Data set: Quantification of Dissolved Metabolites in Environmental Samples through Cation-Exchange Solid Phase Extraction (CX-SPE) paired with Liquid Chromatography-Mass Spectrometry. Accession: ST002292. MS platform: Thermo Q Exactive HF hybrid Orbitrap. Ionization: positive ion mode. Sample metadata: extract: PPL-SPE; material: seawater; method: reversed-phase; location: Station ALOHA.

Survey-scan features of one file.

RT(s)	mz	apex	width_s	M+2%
736	382.311	2.9e6	3	4
736	406.217	2.0e6	3	5
738	284.295	1.9e6	4	2
739	198.011	8.9e5	506	-
744	110.020	3.9e6	627	-
752	310.311	2.8e6	7	2
755	123.049	1.9e6	441	-
760	122.547	1.7e7	444	-
763	338.342	8.4e5	17	-
763	228.196	7.6e5	4	-
775	312.326	1.0e6	5	-
778	338.342	2.1e6	3	-
785	229.675	5.7e5	3	-
785	338.342	4.8e7	3	3
785	675.677	8.4e5	2	14
785	208.040	3.4e6	489	1
785	250.188	1.4e6	3	-
785	180.045	2.6e6	381	-
786	391.285	5.9e5	4	-
791	364.358	1.3e6	4	3
808	366.374	8.8e5	3	5
810	340.358	6.3e5	3	-
815	366.374	7.3e5	4	4
833	531.409	7.4e5	3	6
835	111.021	5.6e5	15	-
856	536.166	8.2e5	3	25
859	92.037	7.5e5	399	-
864	111.021	5.8e5	35	-
865	537.536	1.5e6	3	6
877	532.440	6.1e6	3	5
877	515.413	3.3e6	3	4
877	537.395	2.9e6	3	5
877	560.471	1.6e6	3	6
879	512.504	9.6e5	5	6
883	111.021	5.6e5	73	-
884	610.185	6.5e5	3	33
887	565.567	1.2e6	4	7
892	663.454	1.3e6	3	10
892	680.481	1.1e6	3	13
893	708.512	6.0e5	3	12
915	540.536	8.8e5	7	8
933	100.113	4.8e6	449	-
1070	282.131	5.6e5	134	-
1073	144.982	6.3e5	232	-
1073	225.196	2.7e6	202	1
1078	111.092	1.7e7	1	-
1078	92.037	3.2e6	1	-
1078	182.985	1.6e6	1	-
1078	125.108	7.2e5	2	-
